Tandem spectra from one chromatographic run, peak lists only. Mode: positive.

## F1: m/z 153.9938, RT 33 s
[79.0189:24]  [88.9881:21]  [90.9453:14]  [96.9729:12]  [97.0080:100]  [108.9579:20]  [110.0197:30]  [111.0220:12]  [119.0182:14]  [139.0060:18]

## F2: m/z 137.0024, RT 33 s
[76.9963:10]  [77.9873:32]  [86.0024:27]  [86.9926:100]  [87.9881:11]  [95.0086:86]  [95.9980:60]  [97.0027:10]  [104.0125:52]  [116.0079:11]

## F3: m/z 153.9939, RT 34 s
[78.9956:75]  [79.0228:30]  [90.9781:28]  [97.0082:100]  [108.9895:31]  [110.0213:36]  [119.0141:38]  [123.0063:36]  [140.9806:33]  [144.9926:29]

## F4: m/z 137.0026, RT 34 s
[77.9858:26]  [86.0014:28]  [86.9920:91]  [87.9306:7]  [95.0091:100]  [95.9986:68]  [97.0040:11]  [104.0134:38]  [116.0049:31]  [125.0122:14]

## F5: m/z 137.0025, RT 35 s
[76.9979:9]  [77.9874:27]  [86.0019:23]  [86.9915:86]  [87.9953:8]  [95.0083:100]  [95.9989:41]  [104.0149:48]  [106.9995:11]  [116.0068:15]

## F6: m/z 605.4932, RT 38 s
[137.9252:10]  [152.9473:73]  [155.9357:14]  [170.9575:100]  [188.9679:16]  [247.9326:10]  [545.4869:98]  [545.9866:37]  [566.4810:12]  [575.4878:14]

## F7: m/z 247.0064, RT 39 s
[125.0012:20]  [140.9975:34]  [143.0119:44]  [143.9837:36]  [159.0072:100]  [168.9189:21]  [168.9919:26]  [171.9056:24]  [186.9280:30]  [187.0027:48]

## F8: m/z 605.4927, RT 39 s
[137.9214:10]  [152.9479:39]  [155.9349:20]  [170.9586:100]  [536.4844:9]  [545.4886:86]  [545.9916:23]  [565.9587:13]  [566.4769:10]  [575.4907:16]

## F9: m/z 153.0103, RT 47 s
[78.9972:64]  [97.0071:100]  [101.0138:21]  [106.9749:18]  [110.0204:37]  [118.0168:16]  [123.0081:34]  [140.9814:35]  [141.0182:26]  [141.9861:21]

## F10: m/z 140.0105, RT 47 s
[78.0132:10]  [78.9949:15]  [80.9905:12]  [97.0068:100]  [99.0031:70]  [102.9998:9]  [119.0155:10]  [122.9687:16]  [124.9664:28]  [125.0008:9]

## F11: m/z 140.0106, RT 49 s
[78.9967:22]  [80.9915:16]  [88.9939:8]  [95.0069:9]  [97.0069:100]  [99.0044:95]  [110.0083:9]  [119.0131:12]  [124.9649:32]  [125.9752:12]

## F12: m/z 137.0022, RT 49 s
[76.9979:7]  [77.9869:14]  [86.0012:8]  [86.9924:57]  [95.0092:100]  [96.0000:51]  [104.0162:13]  [116.0067:33]  [118.9497:7]  [125.0111:9]

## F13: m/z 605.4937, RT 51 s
[150.9505:12]  [152.9480:61]  [155.9332:19]  [168.9628:13]  [170.9581:100]  [188.9681:16]  [545.4897:75]  [546.4866:12]  [566.4788:14]  [575.4901:26]

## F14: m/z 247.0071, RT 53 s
[125.0008:18]  [140.9992:18]  [143.0128:67]  [143.9846:41]  [159.0080:100]  [168.9181:32]  [168.9918:48]  [171.9046:28]  [186.9287:47]  [187.0015:35]

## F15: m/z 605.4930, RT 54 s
[137.9248:12]  [152.9462:35]  [155.9354:18]  [168.9622:8]  [170.9576:99]  [188.9691:18]  [247.9336:11]  [545.4886:100]  [545.9870:14]  [546.4815:8]

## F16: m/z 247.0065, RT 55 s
[125.0018:30]  [140.9969:25]  [143.0116:41]  [143.9826:31]  [153.8930:22]  [159.0081:100]  [168.9929:29]  [171.9049:21]  [186.9283:34]  [187.0028:66]

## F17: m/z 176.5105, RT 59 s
[76.9967:4]  [77.9875:4]  [86.0026:24]  [86.9927:12]  [95.0092:100]  [96.0004:15]  [104.0144:38]  [116.0068:27]  [125.0111:13]  [146.0080:15]

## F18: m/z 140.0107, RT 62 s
[78.9933:28]  [88.9941:23]  [95.9981:17]  [97.0079:100]  [99.0032:24]  [99.0162:18]  [106.9934:13]  [110.0077:32]  [122.9664:16]  [124.9633:18]

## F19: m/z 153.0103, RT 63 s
[78.9965:51]  [97.0074:100]  [101.0126:16]  [108.9937:26]  [109.0110:18]  [118.0169:31]  [122.9687:15]  [140.9816:40]  [141.0173:38]  [141.9896:27]

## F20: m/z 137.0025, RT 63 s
[77.9872:35]  [86.0018:26]  [86.9917:100]  [95.0099:77]  [95.9985:28]  [99.0029:7]  [104.0124:16]  [108.0178:10]  [116.0058:10]  [116.9955:8]

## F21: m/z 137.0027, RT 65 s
[77.0019:14]  [77.9867:23]  [86.0020:12]  [86.9930:77]  [95.0097:100]  [95.9997:66]  [96.9960:19]  [104.0105:39]  [118.9487:13]  [125.0108:17]

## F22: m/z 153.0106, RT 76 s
[78.9951:18]  [97.0077:100]  [101.0145:26]  [108.9930:15]  [122.9706:16]  [123.0090:38]  [132.0152:12]  [139.0000:11]  [140.9791:24]  [141.0182:19]

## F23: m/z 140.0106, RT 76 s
[69.9750:14]  [78.9979:63]  [80.9910:40]  [96.9852:13]  [97.0060:100]  [99.0051:41]  [102.9518:12]  [110.0088:25]  [119.0154:51]  [124.9667:23]

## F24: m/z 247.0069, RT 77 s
[140.9969:21]  [143.0116:53]  [143.9837:29]  [153.8952:21]  [159.0075:100]  [168.9200:22]  [168.9925:24]  [171.9057:41]  [186.9277:39]  [187.0028:63]

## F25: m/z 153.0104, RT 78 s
[78.9961:19]  [79.0198:22]  [97.0080:100]  [101.0159:35]  [104.9932:40]  [108.9882:21]  [118.0171:22]  [123.0081:26]  [140.9796:33]  [141.0160:46]

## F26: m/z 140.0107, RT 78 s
[78.9938:15]  [79.0181:15]  [80.9939:78]  [94.0514:22]  [97.0066:100]  [99.0034:81]  [109.9788:20]  [120.0230:20]  [122.9674:27]  [124.9639:38]

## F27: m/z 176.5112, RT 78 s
[76.9963:6]  [86.0023:30]  [86.9931:13]  [95.0090:100]  [96.0008:14]  [104.0140:48]  [105.0127:4]  [116.0060:35]  [125.0109:14]  [146.0080:15]

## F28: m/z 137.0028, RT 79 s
[77.9876:29]  [86.0026:22]  [86.9920:93]  [87.9988:13]  [95.0097:88]  [95.9989:100]  [97.0038:14]  [102.9517:11]  [104.0144:15]  [116.0058:9]

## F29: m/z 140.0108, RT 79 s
[78.9968:58]  [79.0221:29]  [80.9920:24]  [97.0077:81]  [99.0040:100]  [106.0080:23]  [119.0107:35]  [122.9741:30]  [124.9657:37]  [125.9758:29]

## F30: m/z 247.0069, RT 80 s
[140.9973:23]  [143.0118:38]  [143.9848:21]  [153.8938:19]  [159.0077:100]  [168.9207:18]  [168.9931:37]  [171.9038:39]  [186.9279:43]  [187.0032:60]

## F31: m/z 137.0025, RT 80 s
[77.9865:12]  [86.0028:25]  [86.9931:55]  [95.0095:100]  [95.9982:49]  [97.0047:12]  [99.0065:5]  [104.0147:25]  [116.0047:8]  [125.0133:5]

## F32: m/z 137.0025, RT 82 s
[77.9866:31]  [86.0014:12]  [86.9923:55]  [87.9282:9]  [87.9978:17]  [95.0089:100]  [95.9985:91]  [97.0062:7]  [104.0148:25]  [116.0038:8]

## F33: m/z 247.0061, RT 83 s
[125.0017:31]  [140.9980:29]  [143.0119:39]  [143.9845:31]  [153.8956:24]  [159.0071:100]  [168.9934:20]  [171.9038:36]  [186.9285:60]  [187.0028:67]

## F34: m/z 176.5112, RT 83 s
[76.9965:6]  [86.0025:24]  [86.9919:10]  [95.0089:100]  [95.9995:15]  [104.0148:46]  [107.0020:4]  [116.0061:38]  [125.0114:16]  [146.0081:16]

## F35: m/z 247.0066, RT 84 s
[124.9997:22]  [140.9969:19]  [143.0140:39]  [143.9831:53]  [159.0075:100]  [168.9181:20]  [168.9938:34]  [171.9039:38]  [186.9291:37]  [187.0014:71]

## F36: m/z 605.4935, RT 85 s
[137.9239:15]  [150.9534:7]  [152.9479:44]  [155.9319:12]  [170.9581:100]  [188.9699:14]  [341.9368:7]  [545.4886:78]  [545.9920:11]  [546.4940:10]

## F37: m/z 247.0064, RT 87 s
[125.0023:28]  [143.0122:48]  [143.9843:28]  [153.8970:16]  [159.0067:100]  [168.9170:28]  [168.9927:30]  [171.9073:33]  [186.9310:24]  [187.0026:74]

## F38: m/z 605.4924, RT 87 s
[137.9230:11]  [150.9545:9]  [152.9483:54]  [155.9340:18]  [170.9587:100]  [188.9688:25]  [247.9290:9]  [545.4883:95]  [545.9940:31]  [565.9636:10]

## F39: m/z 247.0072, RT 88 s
[125.0019:17]  [140.9961:22]  [143.0141:31]  [143.9837:42]  [153.8947:13]  [159.0075:100]  [168.9912:22]  [171.9046:16]  [186.9298:48]  [187.0024:48]

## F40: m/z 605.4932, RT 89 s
[137.9242:15]  [152.9484:70]  [155.9344:26]  [170.9582:93]  [188.9674:22]  [536.4830:11]  [545.4891:100]  [545.9852:27]  [566.5026:11]  [575.4903:20]

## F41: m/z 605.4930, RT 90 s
[137.9243:9]  [152.9478:47]  [155.9334:21]  [170.9577:100]  [188.9676:17]  [321.9315:13]  [545.4918:60]  [545.9854:21]  [565.9683:14]  [575.4908:15]

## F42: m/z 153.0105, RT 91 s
[78.9952:42]  [88.9903:25]  [97.0084:100]  [101.0130:27]  [108.9895:24]  [109.0112:24]  [110.0189:29]  [123.0082:47]  [140.9794:63]  [141.0162:52]

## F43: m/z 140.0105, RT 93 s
[78.9945:28]  [79.0224:8]  [80.9919:34]  [88.9935:33]  [97.0078:100]  [99.0055:53]  [101.9920:14]  [115.0167:16]  [124.9646:44]  [124.9996:14]

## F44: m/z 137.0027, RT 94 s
[71.0058:13]  [77.9869:25]  [86.0041:42]  [86.9926:100]  [95.0091:97]  [95.9975:71]  [97.0043:17]  [104.0147:78]  [116.0078:17]  [125.0142:14]

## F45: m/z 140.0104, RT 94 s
[77.9941:16]  [78.9947:79]  [79.0212:16]  [96.9876:17]  [97.0084:71]  [99.0042:100]  [122.9506:29]  [124.9642:26]  [125.9739:20]  [126.9626:19]

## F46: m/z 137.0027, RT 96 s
[77.9873:25]  [78.9957:10]  [86.0027:29]  [86.9914:40]  [95.0093:100]  [95.9994:62]  [97.0036:18]  [104.0144:38]  [116.0062:12]  [118.9940:7]

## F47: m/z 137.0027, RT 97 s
[77.9864:31]  [86.0033:35]  [86.9927:96]  [87.9982:7]  [95.0084:100]  [95.9984:94]  [97.0051:16]  [104.0136:52]  [116.0062:29]  [125.0130:17]

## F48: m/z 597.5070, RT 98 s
[154.9859:47]  [170.9609:20]  [172.9986:29]  [442.4828:24]  [451.4932:31]  [507.4933:18]  [519.4909:20]  [528.4974:100]  [528.9924:21]  [529.4989:34]

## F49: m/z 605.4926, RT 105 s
[152.9497:59]  [155.9363:14]  [168.9589:15]  [170.9591:100]  [188.9658:19]  [247.9273:14]  [433.9423:16]  [545.4868:93]  [545.9878:25]  [575.4851:29]

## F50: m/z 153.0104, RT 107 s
[78.9970:20]  [97.0067:100]  [101.0156:26]  [104.9938:16]  [110.0195:10]  [118.0167:8]  [123.0081:9]  [140.9810:21]  [141.0150:32]  [141.9902:10]

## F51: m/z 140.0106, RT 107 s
[78.9965:22]  [79.0198:13]  [97.0087:100]  [99.0028:54]  [110.0115:13]  [110.9895:15]  [117.0107:13]  [118.9962:19]  [124.9620:25]  [125.0027:15]

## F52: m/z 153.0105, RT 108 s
[78.9966:98]  [79.0201:36]  [97.0079:100]  [109.0117:33]  [110.0174:43]  [118.0144:54]  [123.0048:58]  [126.9988:35]  [140.9812:56]  [141.0185:55]

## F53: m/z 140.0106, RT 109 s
[78.9984:15]  [80.9920:17]  [92.9878:12]  [97.0081:100]  [99.0028:48]  [108.9973:16]  [118.9975:12]  [122.9860:13]  [124.9631:12]  [125.0000:14]

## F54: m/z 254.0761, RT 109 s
[117.0710:30]  [134.9792:63]  [145.1007:29]  [152.9906:100]  [171.0001:28]  [176.0601:57]  [185.0622:32]  [193.0552:34]  [215.0673:61]  [224.0756:39]

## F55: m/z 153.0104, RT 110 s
[78.9981:29]  [79.0187:22]  [97.0078:100]  [101.0124:17]  [104.9968:18]  [118.0184:17]  [123.0095:30]  [132.0127:19]  [140.9817:38]  [141.0143:27]

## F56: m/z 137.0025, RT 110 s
[77.9854:19]  [86.0024:36]  [86.9921:86]  [87.9277:8]  [95.0094:100]  [95.9985:51]  [97.0027:16]  [104.0140:59]  [108.0100:9]  [116.0029:21]

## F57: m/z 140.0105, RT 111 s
[78.9928:20]  [80.9921:9]  [88.9892:12]  [97.0069:100]  [99.0029:100]  [109.9411:9]  [117.0053:9]  [118.9905:9]  [124.9628:16]  [125.9685:7]

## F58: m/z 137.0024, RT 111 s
[77.9681:11]  [77.9849:8]  [86.0014:37]  [86.9920:75]  [87.9949:15]  [95.0089:100]  [95.9982:96]  [104.0141:20]  [116.0058:28]  [125.0113:12]

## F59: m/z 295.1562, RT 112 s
[79.0176:29]  [125.0072:21]  [129.0678:20]  [143.0852:46]  [172.9531:21]  [174.9838:100]  [176.9810:31]  [216.9779:28]  [234.9874:76]  [236.9819:52]

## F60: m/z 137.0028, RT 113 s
[77.9867:36]  [86.0038:11]  [86.9922:97]  [87.9937:13]  [95.0088:100]  [95.9982:85]  [97.0059:12]  [104.0144:76]  [116.0037:24]  [125.0124:26]

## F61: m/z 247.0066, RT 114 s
[125.0015:14]  [143.0123:43]  [143.9836:21]  [153.8953:38]  [159.0079:100]  [168.9191:25]  [168.9915:22]  [171.9047:31]  [186.9292:63]  [187.0033:61]

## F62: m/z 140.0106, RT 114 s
[76.9617:12]  [80.9918:27]  [88.9915:23]  [97.0076:100]  [97.9983:14]  [99.0032:100]  [124.9659:22]  [124.9833:22]  [125.0028:17]  [125.9732:12]

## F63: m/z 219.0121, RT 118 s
[78.9980:9]  [80.9871:8]  [97.0042:10]  [140.9982:9]  [143.9333:9]  [143.9846:28]  [145.9809:10]  [158.9591:19]  [159.0077:100]  [219.0096:8]

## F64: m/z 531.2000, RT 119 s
[130.0665:14]  [158.0610:52]  [159.0649:7]  [166.0516:5]  [203.0763:5]  [299.1018:100]  [300.1046:6]  [369.1452:66]  [370.1508:10]  [531.1959:6]

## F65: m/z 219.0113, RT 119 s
[78.9933:6]  [97.0057:7]  [99.0030:10]  [125.9723:10]  [140.9977:25]  [143.9822:32]  [152.9659:6]  [158.9558:12]  [159.0084:100]  [219.0120:18]

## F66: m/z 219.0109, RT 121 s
[80.9922:5]  [137.9461:6]  [140.9991:16]  [143.9287:6]  [143.9841:47]  [145.9794:7]  [157.0070:5]  [158.9568:15]  [159.0071:100]  [219.0123:9]

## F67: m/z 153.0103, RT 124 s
[78.9936:27]  [79.0204:15]  [88.9679:8]  [90.9805:9]  [97.0079:100]  [101.0163:13]  [104.9953:14]  [110.0202:34]  [123.0125:12]  [141.0159:19]

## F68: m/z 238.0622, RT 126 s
[79.0209:100]  [95.0097:68]  [134.9774:49]  [152.9890:59]  [154.0800:43]  [189.0398:40]  [201.0468:55]  [205.0463:37]  [219.0291:58]  [227.0403:30]

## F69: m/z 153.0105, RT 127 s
[78.9963:24]  [92.9556:20]  [97.0066:100]  [101.0152:21]  [110.0173:28]  [118.0171:34]  [123.0086:29]  [140.9792:42]  [141.0155:42]  [141.9884:26]

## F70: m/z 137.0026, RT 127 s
[77.9888:25]  [86.0044:25]  [86.9922:92]  [95.0085:100]  [95.9995:64]  [99.0034:9]  [104.0143:93]  [107.0010:23]  [116.0047:12]  [116.9985:9]

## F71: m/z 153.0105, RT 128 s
[78.9944:35]  [88.9921:10]  [97.0070:100]  [101.0139:40]  [104.9955:17]  [118.0155:27]  [126.9973:9]  [140.9805:36]  [141.0173:31]  [150.9653:14]

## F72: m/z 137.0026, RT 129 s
[76.9963:6]  [77.9872:25]  [86.0038:31]  [86.9921:94]  [95.0086:100]  [95.9990:89]  [102.9567:6]  [104.0151:57]  [108.0129:9]  [116.0062:23]

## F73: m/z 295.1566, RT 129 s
[115.0542:34]  [117.0702:31]  [141.0690:54]  [171.1037:39]  [171.1225:44]  [174.9889:62]  [181.0983:30]  [187.0750:30]  [199.1123:43]  [234.9869:100]

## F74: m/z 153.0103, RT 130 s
[78.9968:48]  [79.0191:31]  [97.0079:100]  [104.9961:22]  [109.0131:19]  [110.0194:29]  [123.0081:47]  [140.9796:57]  [141.0160:24]  [141.9884:37]

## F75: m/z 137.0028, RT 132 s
[77.9861:30]  [86.0033:35]  [86.9917:75]  [87.9929:12]  [95.0084:100]  [95.9978:76]  [104.0143:41]  [107.9900:5]  [116.0076:9]  [125.0116:13]

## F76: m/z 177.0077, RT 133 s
[86.0022:35]  [86.9954:29]  [87.9984:11]  [95.0088:100]  [96.0073:22]  [104.0145:43]  [116.0046:21]  [117.0027:18]  [125.0109:10]  [147.0066:11]

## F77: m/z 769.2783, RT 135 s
[158.0608:16]  [185.0713:14]  [186.0788:11]  [281.0922:69]  [282.0974:20]  [333.1241:14]  [351.1341:100]  [352.1377:22]  [513.1882:57]  [514.1918:15]

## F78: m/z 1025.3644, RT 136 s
[158.0607:13]  [185.0701:8]  [263.0810:8]  [281.0926:79]  [282.0969:16]  [333.1244:11]  [351.1345:100]  [352.1368:18]  [513.1879:65]  [514.1904:16]

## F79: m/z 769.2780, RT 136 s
[158.0609:22]  [185.0716:12]  [186.0775:14]  [281.0926:89]  [282.0966:18]  [333.1227:16]  [351.1344:100]  [352.1391:19]  [513.1893:55]  [514.1945:13]

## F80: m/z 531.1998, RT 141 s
[126.0563:7]  [130.0659:14]  [146.0612:19]  [158.0609:100]  [159.0638:13]  [299.1024:78]  [300.1057:12]  [369.1460:95]  [370.1447:12]  [531.1970:9]

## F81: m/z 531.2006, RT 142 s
[124.0421:8]  [126.0566:9]  [146.0605:14]  [158.0619:100]  [159.0660:10]  [178.0889:9]  [281.0975:8]  [299.1023:81]  [369.1425:84]  [370.1440:11]

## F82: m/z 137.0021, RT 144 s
[77.9851:15]  [86.0026:43]  [86.9923:68]  [87.9979:12]  [95.0094:100]  [95.9988:79]  [104.0148:33]  [105.0119:17]  [116.0067:14]  [125.0119:15]

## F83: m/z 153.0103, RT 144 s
[78.9957:31]  [79.0217:18]  [90.9787:12]  [97.0080:100]  [104.9955:13]  [106.9749:12]  [118.0162:15]  [123.0084:29]  [139.0006:15]  [140.9797:13]

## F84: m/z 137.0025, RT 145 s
[77.9874:32]  [86.0024:23]  [86.9922:66]  [87.9918:16]  [95.0099:100]  [95.9983:71]  [104.0138:37]  [108.0120:18]  [116.0051:20]  [125.0110:12]

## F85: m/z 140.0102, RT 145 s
[78.9948:38]  [86.9944:15]  [88.9904:13]  [97.0065:37]  [99.0043:100]  [101.0040:13]  [117.0148:20]  [124.9670:44]  [124.9993:19]  [125.9714:13]

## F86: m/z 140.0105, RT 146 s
[76.9618:25]  [78.9967:86]  [88.9944:27]  [97.0076:100]  [99.0030:44]  [110.0099:19]  [117.0127:48]  [123.9899:19]  [124.9638:58]  [126.9834:26]

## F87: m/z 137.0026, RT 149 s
[77.9877:31]  [79.0181:7]  [86.0028:38]  [86.9919:84]  [87.9274:8]  [87.9957:8]  [95.0086:88]  [95.9984:100]  [104.0123:23]  [116.0058:23]

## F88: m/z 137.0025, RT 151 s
[77.9849:28]  [86.0032:34]  [86.9924:79]  [87.9863:9]  [87.9980:9]  [95.0090:100]  [95.9988:92]  [104.0132:36]  [116.0058:39]  [125.0092:28]

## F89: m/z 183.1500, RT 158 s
[70.9552:5]  [72.0794:100]  [72.9364:7]  [88.9685:6]  [90.9461:7]  [115.9795:7]  [116.9091:14]  [123.9921:15]  [134.9200:20]  [152.9327:14]

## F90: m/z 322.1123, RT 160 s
[81.0673:56]  [98.9761:100]  [116.9851:62]  [134.9974:48]  [158.9977:50]  [176.9969:87]  [218.9985:44]  [237.0102:51]  [249.0172:63]  [309.0297:72]

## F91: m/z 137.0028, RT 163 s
[77.9857:30]  [86.0015:28]  [86.9920:100]  [95.0084:57]  [95.9989:62]  [102.9549:9]  [104.0145:38]  [109.9886:7]  [116.0070:11]  [125.0120:10]

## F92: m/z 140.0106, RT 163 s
[78.9597:24]  [78.9949:64]  [88.9960:27]  [97.0079:100]  [99.0023:93]  [110.0099:21]  [115.0053:19]  [122.9878:25]  [125.0025:21]  [125.9761:32]

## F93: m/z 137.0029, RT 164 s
[77.9870:32]  [86.0032:15]  [86.9924:61]  [87.9973:8]  [95.0087:100]  [95.9992:84]  [97.0046:15]  [104.0143:51]  [116.0066:25]  [125.0121:10]

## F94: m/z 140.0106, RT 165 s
[78.9958:25]  [95.0080:13]  [96.0058:13]  [97.0065:44]  [99.0025:100]  [118.9980:11]  [119.0186:9]  [124.9620:22]  [127.9887:9]  [131.9961:11]

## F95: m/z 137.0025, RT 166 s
[76.9968:6]  [77.9867:24]  [86.0032:18]  [86.9919:40]  [95.0091:100]  [95.9986:60]  [104.0139:51]  [108.0108:7]  [116.0063:24]  [125.0123:13]

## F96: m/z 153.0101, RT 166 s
[74.9311:16]  [87.8962:16]  [97.0074:100]  [102.9202:14]  [104.9962:26]  [122.9689:14]  [123.0072:26]  [140.9807:34]  [141.0099:15]  [141.9858:20]

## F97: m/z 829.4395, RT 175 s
[214.1112:22]  [255.1485:12]  [269.1646:5]  [341.1492:7]  [383.1972:46]  [384.2037:5]  [397.2125:15]  [398.2193:19]  [415.2234:100]  [416.2273:24]

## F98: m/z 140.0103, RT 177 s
[78.9957:35]  [80.9883:56]  [90.9826:28]  [97.0062:79]  [99.0056:100]  [121.9972:20]  [124.0358:17]  [125.0025:24]  [125.9726:24]  [127.0111:21]

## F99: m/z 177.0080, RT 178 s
[86.0022:16]  [86.9949:17]  [95.0096:100]  [96.0066:27]  [97.0026:16]  [104.0147:58]  [105.0114:17]  [116.0053:15]  [117.0027:14]  [117.9997:13]

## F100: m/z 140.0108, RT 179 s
[88.9946:45]  [89.0271:18]  [93.9478:18]  [97.0092:90]  [99.0028:100]  [101.0058:20]  [110.0084:28]  [117.0117:20]  [119.0134:36]  [124.9661:67]

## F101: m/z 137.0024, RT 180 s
[77.9868:16]  [86.0019:27]  [86.9928:67]  [87.9945:24]  [95.0097:100]  [95.9994:70]  [97.0052:10]  [104.0145:42]  [116.0074:5]  [125.0138:8]

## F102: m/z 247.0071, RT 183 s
[140.9965:31]  [143.0133:28]  [143.9839:34]  [153.8927:48]  [159.0083:100]  [168.9177:52]  [168.9924:38]  [171.9050:53]  [186.9289:83]  [187.0035:64]

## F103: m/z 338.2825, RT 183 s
[101.9505:7]  [116.0713:21]  [125.1086:8]  [142.0874:15]  [144.0810:9]  [154.1364:7]  [217.9839:7]  [226.1570:57]  [227.1583:8]  [338.2799:100]

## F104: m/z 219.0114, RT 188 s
[80.9880:8]  [97.0068:9]  [122.9916:4]  [140.9964:19]  [143.9837:51]  [145.9819:9]  [158.9565:7]  [159.0083:100]  [168.9507:4]  [219.0127:9]

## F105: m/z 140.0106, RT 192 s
[78.9965:47]  [80.9901:30]  [90.9817:24]  [97.0094:30]  [99.0037:100]  [110.0083:31]  [113.0179:25]  [115.0093:24]  [119.0158:31]  [124.9658:29]

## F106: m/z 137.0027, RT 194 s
[76.9968:7]  [77.9868:15]  [86.0030:22]  [86.9918:100]  [95.0091:100]  [95.9997:73]  [102.9524:6]  [104.0148:39]  [116.0079:19]  [125.0132:8]

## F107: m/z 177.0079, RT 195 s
[77.9874:7]  [86.0024:17]  [86.9987:8]  [95.0091:100]  [96.0064:26]  [97.0046:9]  [104.0141:35]  [105.0141:6]  [116.0061:20]  [117.0045:20]

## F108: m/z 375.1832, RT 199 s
[231.0642:24]  [246.0874:35]  [247.0983:29]  [261.1116:36]  [273.1118:25]  [301.1430:57]  [316.1682:49]  [319.1888:24]  [331.1921:100]  [375.1800:31]

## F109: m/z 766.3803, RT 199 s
[246.0854:4]  [261.1122:14]  [261.1480:6]  [301.1424:5]  [316.1670:16]  [319.1884:11]  [331.1913:37]  [332.1970:6]  [375.1802:100]  [376.1857:16]

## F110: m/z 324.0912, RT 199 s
[134.9779:50]  [152.9891:84]  [155.0372:55]  [159.0055:61]  [171.9056:89]  [186.9264:100]  [207.0541:77]  [255.0793:57]  [264.0810:74]  [294.0865:64]

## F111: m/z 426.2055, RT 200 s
[173.0756:15]  [174.0555:26]  [201.0672:24]  [229.0959:20]  [255.1133:22]  [282.1246:41]  [394.1765:100]  [399.1895:41]  [400.1940:15]  [426.2028:86]

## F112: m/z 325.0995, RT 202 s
[79.0184:56]  [134.9808:100]  [152.9901:85]  [153.8945:56]  [159.0059:47]  [171.9054:83]  [186.9271:88]  [187.0024:68]  [199.0549:60]  [246.9323:47]

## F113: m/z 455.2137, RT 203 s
[79.0199:20]  [227.1081:26]  [255.1378:23]  [261.1106:20]  [289.1100:28]  [297.1881:38]  [303.1963:37]  [313.1803:25]  [331.1880:34]  [359.1850:100]

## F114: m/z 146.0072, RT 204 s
[86.0007:27]  [86.9946:47]  [88.9727:30]  [90.9470:36]  [95.0091:100]  [96.0012:45]  [99.0067:28]  [104.0138:60]  [116.9082:31]  [134.9180:29]

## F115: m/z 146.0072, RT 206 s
[77.9773:31]  [88.9704:62]  [90.9479:76]  [95.0061:59]  [95.9978:49]  [104.0130:100]  [105.0127:31]  [116.0066:47]  [118.9466:28]  [123.9916:61]

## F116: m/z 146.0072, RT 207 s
[72.9363:30]  [77.9883:27]  [86.0017:100]  [86.9907:54]  [95.0101:84]  [95.9970:34]  [104.0190:48]  [116.0066:35]  [116.9972:35]  [134.9210:32]

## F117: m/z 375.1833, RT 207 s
[153.0551:66]  [187.0744:100]  [213.0600:49]  [213.0924:61]  [243.1162:51]  [243.1376:49]  [253.1235:51]  [261.1490:85]  [277.1442:96]  [290.1118:56]

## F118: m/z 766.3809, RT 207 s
[195.1058:11]  [213.0935:15]  [232.0791:12]  [243.1407:11]  [261.1490:19]  [277.1404:15]  [278.1406:11]  [319.1869:17]  [375.1790:100]  [376.1828:19]

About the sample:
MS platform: Maxis II HD Bruker q-TOF
Preparation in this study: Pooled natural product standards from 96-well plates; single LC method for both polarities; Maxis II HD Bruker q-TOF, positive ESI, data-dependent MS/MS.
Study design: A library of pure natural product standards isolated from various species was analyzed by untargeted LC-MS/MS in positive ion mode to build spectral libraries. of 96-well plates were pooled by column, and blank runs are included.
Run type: standard
Data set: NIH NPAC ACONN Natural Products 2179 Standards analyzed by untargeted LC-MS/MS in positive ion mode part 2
